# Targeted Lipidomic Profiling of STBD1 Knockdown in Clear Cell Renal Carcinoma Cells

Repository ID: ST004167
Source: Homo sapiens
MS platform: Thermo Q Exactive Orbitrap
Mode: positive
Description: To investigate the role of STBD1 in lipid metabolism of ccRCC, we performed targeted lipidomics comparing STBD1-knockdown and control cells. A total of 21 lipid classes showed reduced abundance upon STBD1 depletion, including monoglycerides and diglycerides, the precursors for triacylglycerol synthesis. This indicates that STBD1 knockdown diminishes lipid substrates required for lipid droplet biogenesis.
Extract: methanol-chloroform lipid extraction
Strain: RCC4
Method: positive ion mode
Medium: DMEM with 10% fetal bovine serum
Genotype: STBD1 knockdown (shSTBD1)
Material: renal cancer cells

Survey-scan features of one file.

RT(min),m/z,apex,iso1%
16.59,972.896,6.2e5,48
16.59,605.550,6.0e5,52
16.59,986.911,5.7e5,54
16.59,966.848,4.5e5,72
16.59,313.273,4.3e5,-
16.59,940.833,4.3e5,65
16.59,1742.529,4.0e5,-
16.59,992.864,2.9e5,64
16.59,939.715,2.7e5,73
16.59,664.458,2.7e5,-
16.59,949.746,2.5e5,-
16.59,1766.537,2.5e5,122
16.59,482.406,2.4e5,-
16.59,339.289,2.2e5,-
16.59,384.334,2.0e5,-
16.59,290.269,1.9e5,-
16.59,300.144,1.9e5,-
16.59,314.277,1.8e5,-
16.59,570.458,1.6e5,-
16.59,384.347,1.5e5,-
16.59,255.232,1.2e5,-
16.59,253.216,1.2e5,-
16.59,394.352,1.0e5,-
16.61,867.820,5.8e5,-
16.61,944.865,5.1e5,65
16.61,764.575,4.7e5,-
16.61,923.749,3.8e5,-
16.61,575.503,3.8e5,-
16.61,849.827,3.4e5,-
16.61,958.880,2.7e5,-
16.61,913.699,1.8e5,-
16.61,975.764,1.3e5,-
16.61,628.500,9.7e4,-
16.61,293.211,9.6e4,-
16.61,241.180,8.3e4,-
16.61,241.216,8.3e4,-
16.64,415.212,4.0e5,-
16.64,983.012,2.8e5,-
16.64,267.195,1.3e5,-
16.64,355.284,1.2e5,-
